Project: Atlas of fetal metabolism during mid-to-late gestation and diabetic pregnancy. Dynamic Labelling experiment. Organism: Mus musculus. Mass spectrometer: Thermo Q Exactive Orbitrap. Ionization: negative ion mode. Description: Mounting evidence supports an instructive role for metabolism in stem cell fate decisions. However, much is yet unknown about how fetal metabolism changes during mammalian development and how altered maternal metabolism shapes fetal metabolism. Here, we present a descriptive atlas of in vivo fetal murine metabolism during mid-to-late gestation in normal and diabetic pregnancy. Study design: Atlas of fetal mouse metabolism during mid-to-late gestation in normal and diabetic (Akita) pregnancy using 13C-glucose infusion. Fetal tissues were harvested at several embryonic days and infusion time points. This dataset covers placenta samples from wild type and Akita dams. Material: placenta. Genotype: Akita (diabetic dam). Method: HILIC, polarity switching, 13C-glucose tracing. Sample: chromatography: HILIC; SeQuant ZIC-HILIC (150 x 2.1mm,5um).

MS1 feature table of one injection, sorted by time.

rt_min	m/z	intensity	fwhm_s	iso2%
12.16	529.1606	1.3e4	16	-
12.16	166.0458	1.1e4	94	-
12.16	200.0564	1.1e4	50	-
12.16	176.0816	8.9e3	30	-
12.21	345.1266	6.8e4	23	-
12.21	542.7912	1.7e4	112	-
12.21	473.0721	1.5e4	17	-
12.21	167.0524	1.2e4	433	-
12.21	357.8827	8.9e3	40	-
12.27	367.1085	3.0e4	23	-
12.27	187.1188	1.8e4	13	-
12.27	217.0715	1.6e4	26	-
12.27	253.9261	8.5e3	30	-
12.32	199.1050	1.9e4	13	-
12.32	321.0102	1.9e4	368	-
12.32	176.9279	1.4e4	351	-
12.32	272.0177	1.4e4	400	-
12.32	371.0408	1.3e4	13	-
12.32	313.9299	1.0e4	43	-
12.32	155.9579	8.1e3	36	-
12.32	386.1809	7.9e3	23	-
12.38	206.9487	6.5e4	345	-
12.38	293.8902	1.6e4	118	-
12.38	305.0694	1.0e4	13	-
12.38	359.8691	9.6e3	13	-
12.43	334.8950	1.1e5	176	-
12.43	204.9120	8.6e4	445	-
12.43	277.9237	6.2e4	176	-
12.43	400.8668	5.0e4	135	-
12.43	312.9132	4.5e4	173	-
12.43	156.9537	4.4e4	391	-
12.43	377.9815	3.8e4	173	-
12.43	350.8690	3.6e4	176	-
12.43	438.8639	1.1e4	101	-
12.43	96.0553	1.0e4	122	-
12.43	322.8840	1.0e4	57	-
12.43	458.8376	9.8e3	70	-
12.49	188.9380	1.6e5	438	-
12.49	520.8099	1.3e4	118	-
12.49	242.1030	8.9e3	23	-
12.54	279.9057	1.7e4	427	-
12.54	219.9387	1.6e4	381	-
12.54	426.8579	1.5e4	169	-
12.54	482.8248	1.1e4	77	-
12.54	222.9256	1.0e4	81	-
12.54	327.9839	8.8e3	101	-
12.54	168.0571	8.5e3	40	-
12.60	364.0250	1.3e5	13	-
12.60	216.0502	1.1e5	13	-
12.60	386.0069	1.1e5	13	-
12.60	292.8905	7.3e4	383	-
12.60	172.0604	5.7e4	17	-
12.60	407.9885	5.6e4	13	-
12.60	196.0606	1.7e4	23	-
12.60	203.0922	1.1e4	125	-
12.60	408.8981	1.1e4	14	-
12.60	117.0655	1.0e4	128	-
12.60	154.0495	9.2e3	56	-
12.60	316.8808	8.8e3	20	-
12.65	254.9058	1.1e4	87	-
12.65	260.9170	8.8e3	63	-
12.65	251.9463	8.4e3	23	-
12.71	268.9236	5.2e4	138	-
12.71	194.9386	5.0e4	460	-
12.71	120.9950	1.1e4	125	-
12.77	140.9767	9.4e4	474	-
12.77	498.8302	1.1e4	80	-
12.77	437.8255	9.3e3	30	-
12.82	173.9561	1.9e5	387	-
12.82	155.9455	1.4e5	380	-
12.82	294.8874	1.0e4	56	-
12.87	145.0898	2.6e4	16	-
12.87	136.9349	2.0e4	400	-
12.87	259.9198	1.4e4	526	-
12.87	568.9524	1.3e4	23	-
12.87	260.1283	1.1e4	115	-
12.87	262.1439	1.1e4	122	-
12.87	110.0709	1.0e4	75	-
12.87	386.1806	9.8e3	56	-
12.93	174.9533	1.3e5	397	-
12.93	258.9201	7.7e4	719	-
12.93	198.9530	6.0e4	783	-
12.93	229.0792	5.9e4	36	-
12.93	462.9895	5.0e4	29	-
12.93	144.0441	3.9e4	691	-
12.93	337.1845	2.9e4	33	-
12.93	145.1021	2.8e4	16	-
12.93	406.0181	2.8e4	26	-
12.93	374.1329	2.7e4	16	-
12.93	327.0303	2.7e4	26	-
12.93	502.9819	2.3e4	29	-
12.93	482.9718	2.0e4	20	-
12.93	478.9632	1.8e4	26	-
12.93	588.9399	1.5e4	23	-
12.93	379.0413	1.4e4	13	-
12.93	248.0787	1.2e4	26	-
12.93	172.9912	1.2e4	43	-
12.93	226.1076	1.0e4	89	-
12.98	357.0255	1.6e5	23	-
12.98	291.0542	1.4e5	23	-
12.98	115.9193	9.9e4	394	-
12.98	397.0177	7.2e4	29	-
12.98	300.0543	5.8e4	23	-
12.98	265.0562	4.9e4	19	-
12.98	251.0616	4.5e4	19	-
12.98	459.1409	4.4e4	16	-
12.98	143.0811	4.3e4	29	-
12.98	372.9993	4.2e4	23	-
12.98	223.0868	4.2e4	20	-
12.98	419.1485	3.9e4	16	-
12.98	181.0578	3.9e4	23	-
12.98	146.0939	3.8e4	23	-
12.98	230.0747	3.6e4	26	-
12.98	525.1121	3.5e4	16	-
12.98	356.1848	3.5e4	29	-
12.98	269.0721	3.3e4	16	-
12.98	307.0280	3.1e4	23	-
12.98	448.9887	3.1e4	23	-
12.98	287.0380	3.0e4	23	-
12.98	565.1046	3.0e4	16	-
12.98	353.1768	3.0e4	13	-
12.98	412.9918	2.6e4	23	-
12.98	334.1406	2.5e4	19	-
12.98	440.1043	2.4e4	23	-
12.98	329.1585	2.3e4	19	-
12.98	340.0466	1.9e4	16	-
12.98	236.1042	1.8e4	745	-
12.98	321.0587	1.8e4	16	-
12.98	199.0684	1.8e4	26	-
12.98	604.9123	1.8e4	26	-
12.98	263.0794	1.8e4	16	-
12.98	631.0758	1.8e4	13	-
12.98	457.0182	1.7e4	16	-
12.98	294.1781	1.7e4	667	-
12.98	427.0066	1.7e4	13	-
12.98	267.0354	1.5e4	13	-
12.98	504.9537	1.5e4	16	-
12.98	225.0821	1.3e4	13	-
12.98	381.2017	1.3e4	284	-
12.98	393.0018	1.2e4	16	-
12.98	221.0808	1.1e4	196	-
12.98	200.1724	1.0e4	69	-
12.98	235.1805	1.0e4	132	-
13.03	145.1028	3.4e4	20	-
13.03	488.9811	3.0e4	23	-
13.03	480.0967	1.6e4	20	-
13.03	379.0287	1.2e4	13	-
13.03	116.9194	1.2e4	56	-
13.03	343.0624	1.0e4	16	-
13.03	90.0263	1.0e4	36	-
13.03	255.0388	9.4e3	23	-
13.09	194.0897	8.3e4	33	-
13.09	210.0847	5.1e4	33	-
13.09	126.0545	3.8e4	49	-
13.09	205.0527	2.6e4	33	-
13.09	186.1122	1.8e4	749	-
13.09	145.0857	1.1e4	52	-
13.14	203.0556	8.7e4	33	-
13.14	257.9238	2.1e4	627	-
13.14	610.9204	1.0e4	23	-
13.20	96.9868	1.5e4	454	-
13.20	297.9162	1.4e4	205	-
13.20	158.0709	1.0e4	13	-
13.20	215.0917	9.9e3	30	-
13.20	172.1410	9.6e3	42	-
13.26	288.9080	1.6e4	52	-
13.26	159.0298	8.9e3	20	-
13.31	208.9334	6.4e4	59	-
13.31	253.9052	1.1e4	17	-
13.31	258.9024	1.0e4	123	-
13.37	178.9326	2.2e4	461	-
13.37	198.9353	1.2e4	20	-
13.42	286.9110	3.9e4	56	-
13.42	94.9824	2.0e4	42	-
13.42	177.0403	1.1e4	66	-
13.42	254.9059	1.0e4	23	-
13.42	103.0386	9.7e3	96	-
13.42	151.0611	9.5e3	46	-
13.47	233.9231	6.5e4	370	-
13.47	210.9303	2.6e4	62	-
13.47	156.9503	2.3e4	370	-
13.47	125.0957	1.3e4	324	-
13.47	335.9006	8.3e3	16	-
13.53	341.1904	6.1e4	20	-
13.53	407.0134	5.0e4	23	-
13.53	234.9203	4.2e4	344	-
13.53	365.1904	1.3e4	13	-
13.53	173.0078	1.2e4	36	-
13.53	417.1782	1.2e4	36	-
13.58	235.0777	2.0e5	23	-
13.58	369.1965	1.6e5	20	-
13.58	301.0496	1.5e5	23	-
13.58	156.0764	1.5e5	23	-
13.58	341.0417	6.1e4	23	-
13.58	174.1004	5.8e4	23	-
13.58	391.1785	4.8e4	16	-
13.58	231.0618	4.8e4	23	-
13.58	284.0706	3.7e4	23	-
13.58	317.0233	3.5e4	23	-
13.58	384.1909	3.4e4	20	-
13.58	279.0677	3.3e4	23	-
13.58	413.1603	3.2e4	13	-
13.58	211.0590	3.0e4	23	-
13.58	362.1467	2.8e4	23	-
13.58	385.0317	2.8e4	23	-
13.58	293.0623	2.8e4	23	-
13.58	174.9607	2.5e4	393	-
13.58	221.1536	2.2e4	611	-
13.58	447.0058	2.1e4	23	-
13.58	251.0518	2.0e4	20	-
13.58	384.1285	1.9e4	20	-
13.58	286.0593	1.9e4	20	-
13.58	246.0562	1.7e4	43	-
13.58	257.0857	1.6e4	16	-
13.58	233.0587	1.6e4	13	-
13.58	367.0207	1.6e4	16	-
13.58	476.9945	1.5e4	13	-
13.58	485.0242	1.5e4	20	-
13.58	357.0156	1.5e4	16	-
13.58	132.0288	1.4e4	33	-
13.58	512.9768	1.4e4	20	-
13.58	222.0960	1.4e4	13	-
13.58	610.9363	1.3e4	16	-
13.58	117.0543	1.2e4	39	-
13.58	153.0906	1.0e4	143	-
13.64	124.0059	1.9e5	26	-
13.64	315.0441	1.9e4	23	-
13.64	337.0260	1.7e4	20	-
13.64	145.0604	1.6e4	20	-
13.64	134.8932	1.6e4	52	-
13.64	146.0444	1.6e4	23	-
13.64	251.0931	1.5e4	16	-
13.64	183.1013	1.4e4	467	-
13.64	123.0437	1.2e4	110	-
13.64	253.0851	1.1e4	49	-
13.64	239.0586	1.1e4	382	-
13.64	516.9867	1.1e4	13	-
13.64	343.0623	9.8e3	26	-
13.69	235.1202	4.5e4	474	-
13.69	184.9662	2.5e4	502	-
13.69	422.9873	1.6e4	20	-
13.69	461.1582	1.1e4	47	-
13.69	248.0789	9.1e3	33	-
13.75	156.9427	8.7e4	390	-
13.75	94.9770	4.4e4	46	-
13.75	116.0702	1.2e4	46	-
13.80	144.9740	3.0e4	209	-
13.80	222.9257	1.1e4	73	-
13.85	297.9161	1.4e4	219	-
13.85	172.9506	1.1e4	155	-
13.96	234.9319	2.0e4	619	-
13.96	209.0895	1.6e4	173	-
13.96	264.9074	1.3e4	133	-
13.96	293.8976	1.3e4	156	-
13.96	393.9552	1.0e4	77	-
13.96	172.9277	1.0e4	20	-
13.96	118.9406	1.0e4	17	-
13.96	142.0859	1.0e4	46	-
13.96	158.0458	8.0e3	23	-
14.02	358.8791	2.9e4	396	-
14.02	290.0283	2.3e4	417	-
14.02	460.8455	2.1e4	170	-
14.02	109.9406	1.4e4	23	-
14.02	253.9052	1.2e4	97	-
14.02	359.8904	1.1e4	106	-
14.02	220.8860	1.0e4	33	-
14.08	135.9436	1.1e5	159	-
14.08	137.9391	4.3e4	145	-
14.08	438.8641	1.1e4	87	-
14.08	313.9299	1.0e4	47	-
14.13	298.9125	5.3e4	529	-
14.13	116.0784	1.1e4	60	-
14.13	184.9366	1.1e4	17	-
14.19	197.9566	1.8e4	633	-
14.19	294.8873	8.8e3	47	-
14.19	145.9821	8.1e3	17	-
14.24	198.9353	1.3e4	100	-
14.24	274.9241	1.2e4	33	-
14.24	426.8577	1.2e4	60	-
14.24	286.9241	1.1e4	73	-
14.24	196.9276	1.0e4	37	-
14.24	440.8586	9.4e3	50	-
14.24	154.9527	7.6e3	30	-
14.30	304.8999	1.1e4	43	-
14.30	231.0050	1.0e4	127	-
14.30	526.8168	8.4e3	30	-
14.36	244.1654	3.3e4	24	-
14.36	201.0870	1.4e4	17	-
14.36	217.0717	1.3e4	103	-
14.36	262.9185	1.2e4	120	-
14.36	225.0883	1.1e4	70	-
14.47	343.8951	1.8e4	143	-
14.47	196.0613	1.0e4	23	-
14.52	209.1007	4.4e4	23	-
14.52	170.0920	2.0e4	20	-
14.52	192.0739	1.5e4	13	-
14.52	249.0935	1.5e4	16	-
14.52	315.0650	1.1e4	16	-
14.52	122.0709	1.1e4	33	-
14.52	141.0543	9.6e3	57	-
14.52	122.0314	9.3e3	27	-
14.58	94.9830	2.1e4	30	-
14.58	442.8327	1.2e4	97	-
14.58	264.1596	1.1e4	185	-
14.58	281.9017	1.1e4	100	-
14.58	254.9059	1.1e4	127	-
14.58	219.0875	1.0e4	23	-
14.58	110.0709	9.0e3	27	-
14.58	153.0655	8.7e3	57	-
14.63	149.0535	1.1e4	30	-
14.63	204.0878	9.4e3	50	-
14.69	293.8900	1.6e4	216	-
14.69	213.0882	1.0e4	20	-
14.69	232.0829	9.9e3	33	-
14.69	158.0458	9.8e3	26	-
14.80	140.9848	1.0e4	76	-
14.85	482.8236	1.4e4	209	-
14.85	547.9538	8.7e3	33	-
14.91	138.0546	1.2e4	107	-
14.91	321.8940	1.2e4	202	-
14.91	274.9241	9.3e3	33	-
14.97	416.8407	1.7e4	262	-
14.97	216.9207	1.0e4	90	-
14.97	120.0441	9.7e3	23	-
14.97	141.0542	9.4e3	70	-
14.97	196.9275	8.8e3	53	-
15.02	483.9452	1.4e4	97	-
15.13	498.8296	1.1e4	130	-
15.19	342.8716	1.1e4	23	-
15.19	438.8234	1.1e4	23	-
15.25	116.0702	9.2e3	33	-
15.30	294.8873	9.1e3	40	-
15.30	417.1781	9.1e3	37	-
15.36	184.9366	1.1e4	99	-
15.36	226.0722	8.0e3	23	-
15.41	210.9303	3.5e4	63	-
15.41	260.1282	1.3e4	113	-
15.41	335.9004	1.0e4	127	-
15.47	137.9390	3.6e4	261	-
15.47	154.0495	9.0e3	37	-
15.53	208.9333	8.1e4	63	-
15.53	246.0562	9.8e3	20	-
15.53	209.9329	9.5e3	30	-
15.53	176.0816	9.3e3	24	-
15.53	382.8639	9.1e3	73	-
15.53	221.1171	8.2e3	27	-
15.58	122.0345	9.7e4	169	-
15.58	286.9110	4.6e4	70	-
15.63	288.9080	2.0e4	77	-
15.63	94.9821	1.7e4	43	-
15.63	71.0124	1.0e4	57	-
15.69	536.7830	1.2e4	126	-
15.69	116.0783	1.0e4	63	-
15.69	230.0671	8.9e3	33	-
15.75	542.7902	1.5e4	229	-
15.75	126.0182	1.1e4	156	-
15.75	189.0402	8.5e3	27	-
15.80	205.1585	1.2e4	43	-
15.80	153.0655	1.0e4	63	-
15.86	415.8434	2.0e4	401	-
15.86	313.9298	1.4e4	86	-
15.86	182.9872	1.2e4	202	-
15.86	168.0400	1.0e4	47	-
15.86	281.9017	1.0e4	40	-
15.91	253.0850	1.2e4	103	-
15.97	99.0073	1.0e4	37	-
15.97	162.0771	9.8e3	90	-
16.02	104.0239	1.2e4	67	-
16.02	540.7983	1.2e4	43	-
16.02	176.0814	1.1e4	17	-
16.02	160.0614	1.1e4	16	-
16.02	174.0771	1.0e4	23	-
16.02	225.0880	9.3e3	17	-
16.02	103.0386	8.6e3	60	-
16.08	374.8510	1.7e4	460	-
16.08	438.8232	1.3e4	23	-
16.08	139.0134	1.1e4	49	-
16.08	176.0564	1.1e4	50	-
16.08	192.0218	1.0e4	50	-
16.08	108.0382	9.5e3	17	-
16.13	71.0124	9.7e3	23	-
16.19	452.7993	1.7e4	471	-
16.19	149.0593	1.5e4	515	-
16.19	221.0807	1.2e4	156	-
16.19	492.7917	1.2e4	202	-
16.19	394.8583	1.1e4	83	-
16.19	122.0709	1.1e4	23	-
16.24	114.9348	1.1e4	30	-
16.30	163.0498	1.0e4	33	-
16.35	109.0280	1.3e4	383	-
16.35	209.0895	1.0e4	30	-
16.35	343.0624	1.0e4	23	-
16.41	454.8360	1.8e4	441	-
16.41	377.8582	1.8e4	392	-
16.41	141.0542	1.0e4	59	-
16.46	167.0448	9.4e3	36	-
16.52	122.0344	1.3e5	56	-
16.52	162.9559	2.1e4	43	-
16.52	518.8165	1.6e4	222	-
16.52	125.0957	1.1e4	105	-
